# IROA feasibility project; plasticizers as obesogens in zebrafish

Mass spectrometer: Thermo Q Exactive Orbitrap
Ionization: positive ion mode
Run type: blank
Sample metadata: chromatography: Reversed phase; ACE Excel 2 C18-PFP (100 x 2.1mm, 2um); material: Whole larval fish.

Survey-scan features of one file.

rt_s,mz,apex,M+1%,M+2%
705,89.507,9.6e4,-,-
707,295.190,7.5e4,24,-
707,89.507,1.0e5,-,-
707,194.118,5.3e4,-,-
708,213.148,1.2e5,13,-
708,82.022,1.1e5,-,-
709,309.130,2.1e5,16,-
709,304.175,1.3e5,-,-
709,113.059,1.1e5,-,-
709,837.256,5.3e4,49,-
709,265.178,4.2e4,-,-
709,305.172,3.8e4,20,-
709,299.185,4.7e4,-,-
710,114.017,3.8e4,-,-
711,307.150,3.9e4,-,-
711,90.550,3.9e4,-,-
711,82.022,1.2e5,-,-
711,172.169,6.6e4,12,-
713,209.154,1.2e5,16,-
713,261.087,6.2e4,18,-
713,317.149,1.6e5,19,-
713,79.018,2.3e5,-,-
714,188.061,7.9e4,19,-
714,176.554,4.2e4,-,-
715,309.169,4.2e4,-,-
716,79.018,2.3e5,-,-
716,482.370,2.0e5,28,6
716,89.507,1.0e5,-,-
716,186.185,6.2e4,-,-
716,487.322,4.7e4,28,-
716,465.340,6.1e4,27,-
717,171.138,1.4e5,10,-
718,134.045,4.9e4,-,-
718,82.022,1.0e5,-,-
718,216.123,4.1e4,-,-
719,139.111,1.0e5,11,-
719,157.122,1.2e5,12,-
719,79.018,2.2e5,-,-
719,169.159,8.1e4,16,-
720,307.150,4.6e4,19,-
720,94.065,3.8e4,-,-
720,167.107,3.9e4,-,-
721,102.007,5.7e4,-,-
721,229.179,4.0e4,-,-
721,255.158,7.9e4,16,-
721,259.189,6.0e4,13,-
721,293.173,5.4e4,18,-
721,235.130,3.6e4,-,-
722,79.018,2.3e5,-,-
723,367.332,6.8e4,29,-
723,389.313,3.7e4,-,-
724,79.018,2.0e5,-,-
724,172.169,1.6e5,11,-
725,387.180,5.0e4,25,-
725,409.159,1.5e5,24,-
725,425.136,4.9e4,24,-
725,99.014,3.9e4,-,-
726,79.018,2.0e5,-,-
726,185.153,6.2e4,20,-
727,89.507,8.8e4,-,-
727,209.190,8.0e4,15,-
727,183.137,5.0e4,17,-
727,181.086,8.3e4,-,-
727,179.106,4.2e4,-,-
727,219.138,9.2e4,16,-
727,199.093,7.6e4,29,-
727,165.054,3.7e4,-,-
728,262.143,3.0e5,17,-
728,203.107,2.3e5,16,-
728,219.606,1.0e5,26,-
728,161.096,7.5e4,-,-
728,79.018,2.1e5,-,-
728,328.210,7.4e4,21,-
729,323.145,4.4e4,-,-
729,90.507,4.6e4,-,-
729,89.507,9.3e4,-,-
731,102.061,5.3e4,-,-
731,79.018,2.0e5,-,-
731,216.096,8.5e4,27,-
731,293.174,4.7e4,-,-
731,333.166,1.9e5,16,-
732,90.506,4.8e4,-,-
732,102.007,5.1e4,-,-
732,209.154,2.7e5,14,-
732,317.279,6.2e4,-,-
732,153.127,5.7e4,-,-
733,89.507,8.3e4,-,-
734,135.080,1.1e5,7,-
734,309.169,9.3e4,21,-
735,227.200,8.5e4,12,-
735,103.050,3.9e4,-,-
735,79.018,2.3e5,-,-
735,88.023,1.2e5,-,-
735,285.205,6.3e4,17,-
735,263.221,4.7e4,-,-
735,90.507,4.8e4,-,-
737,373.294,3.8e4,23,-
737,241.178,4.6e4,-,-
737,102.061,4.7e4,-,-
738,295.189,6.6e4,20,-
738,89.507,8.1e4,-,-
738,288.288,3.9e4,-,-
738,545.366,3.7e4,31,-
739,540.411,1.7e5,-,-
739,318.300,1.1e5,18,-
739,523.385,5.2e4,34,-
740,541.413,6.0e4,21,-
741,90.507,5.3e4,-,-
741,345.226,4.6e4,23,-
741,171.138,2.0e5,12,-
741,413.289,1.1e5,24,-
741,373.294,7.5e4,23,-
741,391.306,6.7e4,23,-
741,92.522,1.1e5,-,-
742,277.177,1.0e5,17,-
742,255.195,1.1e5,15,-
742,183.174,5.7e4,-,-
742,111.117,1.4e5,9,-
742,331.002,9.3e4,-,-
742,239.162,5.9e4,-,-
742,153.091,3.8e4,-,-
743,327.006,2.8e5,11,104
743,350.987,7.3e4,-,-
743,348.988,7.3e4,-,-
743,290.268,7.2e4,19,-
744,102.007,4.0e4,-,-
744,186.221,1.8e5,11,-
745,89.507,7.8e4,-,-
745,79.018,1.9e5,-,-
745,245.077,2.7e5,15,-
746,149.023,1.7e5,9,-
746,163.133,1.6e5,10,-
746,359.238,1.4e5,21,-
746,103.075,5.0e4,-,-
746,89.507,8.3e4,-,-
746,409.218,3.6e4,21,-
747,327.007,9.8e4,-,-
748,191.143,1.6e5,16,-
748,213.148,1.3e5,15,-
748,195.137,8.1e4,14,-
749,89.507,7.1e4,-,-
750,376.201,1.8e5,26,-
750,273.206,5.0e4,-,-
751,89.507,7.3e4,-,-
751,311.185,1.2e5,23,-
751,288.253,4.5e4,-,-
752,79.018,1.8e5,-,-
752,235.132,6.0e4,-,-
752,211.169,4.0e4,-,-
753,414.214,1.4e5,28,10
753,768.542,6.7e4,56,-
753,228.120,2.0e5,28,-
753,419.302,8.2e4,28,-
753,434.310,8.1e4,22,-
753,773.497,6.8e4,57,-
753,405.285,6.1e4,23,-
753,423.296,5.5e4,33,-
753,307.224,5.1e4,17,-
753,751.511,4.1e4,40,-
753,108.536,3.6e4,-,-
753,79.018,1.7e5,-,-
753,89.507,6.7e4,-,-
755,243.195,4.2e4,-,-
755,200.201,2.0e5,13,-
755,169.093,4.3e4,-,-
755,193.122,1.4e5,15,-
755,217.180,1.1e5,12,-
755,89.507,7.3e4,-,-
757,244.262,1.3e5,17,-
757,181.122,1.1e5,12,-
757,241.142,8.8e4,15,-
757,103.031,5.0e4,-,-
757,89.507,7.0e4,-,-
758,79.018,1.6e5,-,-
758,279.192,5.1e4,-,-
758,257.210,4.1e4,-,-
759,90.507,4.6e4,-,-
759,202.086,1.3e5,14,-
759,357.120,7.7e4,16,-
759,364.223,5.9e4,29,-
759,89.507,6.4e4,-,-
759,82.022,6.1e4,-,-
759,293.152,3.9e4,-,-
759,272.257,2.3e5,19,-
760,85.101,6.5e4,-,-
760,79.018,1.7e5,-,-
760,598.449,9.6e4,38,-
761,295.190,3.1e5,17,-
761,200.201,9.4e4,-,-
761,330.227,8.5e4,16,-
761,313.236,6.6e4,27,-
761,217.104,5.3e4,23,-
761,335.183,5.1e4,23,-
761,239.127,4.9e4,-,-
761,267.194,3.8e4,-,-
762,335.218,1.2e5,20,-
762,288.289,8.7e4,21,-
762,120.081,1.6e5,10,-
762,224.091,4.5e4,-,-
763,79.018,1.6e5,-,-
763,219.195,1.0e5,16,-
763,89.507,8.1e4,-,-
763,299.256,7.9e4,-,-
763,236.222,6.7e4,-,-
764,317.268,3.8e4,20,-
765,200.237,6.7e4,18,-
765,244.226,4.7e4,-,-
766,186.185,4.8e4,-,-
766,339.153,4.8e4,22,-
766,187.585,4.0e4,-,-
766,221.117,4.0e4,-,-
767,196.591,8.7e4,19,-
767,225.147,8.2e4,13,-
767,432.237,7.6e4,24,-
767,437.193,2.4e5,29,6
767,89.507,6.7e4,-,-
767,460.269,4.6e4,-,-
767,415.212,1.1e5,27,-
767,453.167,6.2e4,25,14
768,299.257,1.3e5,19,-
768,171.138,1.3e5,12,-
768,153.127,6.3e4,-,-
768,334.294,4.6e4,21,-
768,281.247,1.5e5,20,-
768,339.250,6.4e4,17,-
768,297.081,2.4e5,24,15
768,223.063,1.7e5,-,-
768,332.119,1.2e5,29,15
768,219.174,1.1e5,20,-
768,197.537,9.3e4,32,-
768,89.507,6.5e4,-,-
768,315.092,6.3e4,29,15
769,367.172,5.2e4,16,-
769,131.533,4.0e4,-,-
770,183.174,5.5e4,-,-
771,353.144,4.4e4,29,-
772,89.507,6.4e4,-,-
772,79.018,1.3e5,-,-
772,205.158,3.8e4,-,-
772,227.199,1.8e5,14,-
772,249.182,1.3e5,17,-
772,244.226,4.4e4,-,-
773,200.201,1.1e5,13,-
773,227.128,1.3e5,13,-
773,249.109,9.0e4,14,-
774,227.164,9.7e4,14,-
774,209.154,4.9e4,14,-
774,79.018,1.3e5,-,-
775,251.164,2.6e5,17,-
775,253.141,5.2e4,-,-
775,167.107,4.0e4,-,-
775,231.158,5.5e4,-,-
776,299.220,1.2e5,21,-
776,277.237,1.2e5,17,-
776,294.262,1.1e5,19,-
776,288.289,6.1e4,24,-
776,323.219,7.0e4,20,-
777,89.507,5.7e4,-,-
777,185.153,8.5e4,16,26
777,528.409,6.2e4,33,-
778,265.179,8.8e4,20,-
778,258.279,1.5e5,20,-
778,219.138,1.5e5,21,-
778,79.018,1.4e5,-,-
778,339.250,3.0e5,18,-
778,317.268,2.5e5,19,-
778,334.294,1.2e5,18,-
778,263.237,6.3e4,26,-
778,656.491,4.9e4,-,-
779,484.382,1.1e5,27,-
779,233.210,3.0e5,13,-
779,250.238,7.8e4,15,-
779,107.070,3.8e4,-,-
780,70.013,1.4e5,-,-
780,82.022,4.4e4,-,-
780,127.111,4.2e4,-,-
780,241.107,7.0e4,16,-
780,215.163,5.6e4,16,-
780,286.309,3.8e4,-,-
780,200.201,4.0e4,-,-
780,79.018,1.3e5,-,-
781,233.190,1.2e5,19,-
781,440.358,1.6e5,25,5
781,227.200,7.6e4,-,-
782,378.213,5.0e4,21,-
783,256.263,5.3e4,24,-
783,223.169,5.0e4,16,-
783,307.188,6.0e4,-,-
783,281.172,6.9e4,14,-
784,379.304,4.6e4,24,-
784,89.507,6.3e4,-,-
784,396.332,2.2e5,23,5
784,197.190,7.0e4,14,-
785,401.288,7.6e4,28,-
785,82.022,4.5e4,-,-
787,179.106,3.0e5,14,-
787,252.196,5.5e4,19,-
787,335.279,1.3e5,20,-
787,79.018,1.3e5,-,-
787,357.261,1.1e5,-,-
788,352.304,2.6e5,20,-
788,141.091,5.6e4,-,-
788,213.185,5.0e4,-,-
788,79.018,1.1e5,-,-
789,196.151,3.2e5,-,-
789,295.189,2.7e5,19,-
789,317.172,1.4e5,17,-
789,255.232,3.6e4,-,-
789,217.122,1.0e5,18,-
790,197.153,1.8e5,13,-
790,214.253,1.2e5,-,-
790,484.382,6.0e4,31,-
790,79.018,1.2e5,-,-
791,308.279,2.2e5,17,-
791,313.233,2.1e5,19,-
791,291.252,1.9e5,17,-
791,289.177,3.6e4,-,-
792,89.507,5.1e4,-,-
792,163.075,6.2e4,-,-
792,221.117,4.9e4,15,-
792,105.033,5.0e4,-,-
793,440.358,1.0e5,-,-
793,253.179,7.4e4,17,-
794,199.169,1.1e5,13,-
794,269.209,1.8e5,-,-
794,247.226,1.2e5,16,-
794,264.253,4.4e4,-,-
795,156.042,1.6e5,-,-
795,107.049,9.1e4,-,-
795,205.122,7.7e4,14,-
795,149.059,7.2e4,9,-
795,89.507,5.3e4,-,-
796,230.247,2.8e5,15,-
796,115.075,4.7e4,-,-
796,396.332,1.3e5,24,-
796,401.288,3.8e4,30,-
796,714.538,3.8e4,48,-
796,79.018,1.1e5,-,-
797,193.123,4.1e4,18,-
797,90.507,4.1e4,-,-
798,147.065,3.8e4,-,-
798,259.189,7.4e4,17,-
798,129.055,3.7e4,-,-
799,367.172,5.7e4,19,-
799,315.195,4.3e4,23,-
799,79.018,1.1e5,-,-
799,335.279,8.1e4,21,-
799,357.261,6.9e4,20,-
800,352.304,1.5e5,21,-
800,255.232,4.3e4,-,-
800,90.507,4.3e4,-,-
801,221.117,1.2e5,11,-
801,129.070,5.5e4,-,-
801,79.018,1.1e5,-,-
801,193.123,4.3e4,12,27
802,383.166,2.2e5,21,3
802,378.212,7.0e4,25,-
802,141.071,3.6e4,-,-
802,313.234,1.3e5,23,-
802,291.252,1.2e5,16,-
803,308.279,1.3e5,17,-
803,79.018,1.0e5,-,-
804,267.172,1.8e5,13,-
804,289.154,4.3e4,-,-
804,89.507,4.4e4,-,-
804,178.568,9.2e4,21,-
804,149.059,8.0e4,12,-
804,121.028,4.2e4,-,-
806,89.506,5.3e4,-,-
807,200.201,1.2e5,17,-
807,401.287,3.9e4,25,-
808,396.332,1.1e5,25,-
808,383.165,4.8e4,19,-
808,127.111,3.8e4,-,-
808,378.212,6.9e4,19,-
808,89.506,4.4e4,-,-
808,79.018,8.4e4,-,-
809,247.226,7.9e4,-,-
809,182.190,5.3e4,-,-
809,85.101,4.1e4,-,-
809,269.209,1.7e5,18,-
811,89.506,4.6e4,-,-
811,185.153,1.1e5,14,-
811,249.184,8.3e4,17,-
811,167.142,4.6e4,-,-
811,81.520,3.4e5,-,-
811,211.169,3.8e4,-,-
812,335.279,2.8e5,18,-
812,357.261,2.2e5,20,-
812,355.224,5.9e4,19,-
812,90.507,3.7e4,-,-
812,79.018,8.9e4,-,-
813,167.034,3.2e5,10,-
814,155.070,7.1e4,-,-
814,79.018,8.1e4,-,-
815,149.059,1.4e5,10,-
815,322.293,4.0e4,-,-
815,337.103,3.4e5,18,3
815,315.122,4.6e4,20,-
815,322.271,8.0e4,18,-
